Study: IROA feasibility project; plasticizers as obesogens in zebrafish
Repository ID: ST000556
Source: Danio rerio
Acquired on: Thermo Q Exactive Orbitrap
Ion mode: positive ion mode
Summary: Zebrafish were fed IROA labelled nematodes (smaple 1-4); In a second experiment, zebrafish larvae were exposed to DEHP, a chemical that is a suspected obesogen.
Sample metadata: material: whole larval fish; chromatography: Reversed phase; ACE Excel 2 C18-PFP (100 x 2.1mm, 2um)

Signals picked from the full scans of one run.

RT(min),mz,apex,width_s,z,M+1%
13.99,454.374,4.0e4,3,1,25
14.01,325.143,1.5e5,2,1,22
14.01,79.018,5.0e4,5,-,-
14.02,81.521,2.1e5,5,-,-
14.04,271.227,5.4e4,3,1,17
14.04,703.214,5.2e4,16,-,-
14.05,70.013,4.7e4,21,-,-
14.05,702.216,7.4e4,16,-,-
14.06,197.153,4.0e4,4,-,-
14.07,410.347,7.8e4,3,1,25
14.07,81.521,2.0e5,1,-,-
14.07,209.154,1.7e5,3,1,15
14.07,153.091,1.2e5,3,1,10
14.08,327.076,1.1e5,3,1,21
14.09,707.165,4.2e4,17,-,-
14.12,81.521,1.8e5,4,-,-
14.12,84.058,4.0e4,4,-,-
14.13,808.589,6.1e4,1,-,-
14.13,295.226,4.9e4,3,1,20
14.14,84.058,3.8e4,2,-,-
14.14,283.224,1.5e5,3,1,15
14.14,261.241,1.0e5,3,1,17
14.15,366.319,2.1e5,3,1,21
14.15,349.294,1.0e5,3,1,18
14.15,371.277,9.0e4,3,1,22
14.16,363.220,2.5e5,3,1,20
14.16,300.290,5.4e4,4,1,22
14.16,385.201,4.5e4,2,1,18
14.16,271.227,4.3e4,3,-,-
14.17,283.262,5.1e4,5,1,22
14.17,199.169,8.9e4,3,1,14
14.19,85.076,5.5e4,1,-,-
14.19,81.521,1.8e5,5,-,-
14.19,255.231,8.7e4,3,1,17
14.19,84.058,4.8e4,3,-,-
14.20,306.205,1.1e5,2,1,17
14.20,316.321,7.1e4,4,1,21
14.20,320.220,5.5e4,3,-,-
14.20,175.112,4.3e4,2,-,-
14.20,161.096,2.7e5,3,1,11
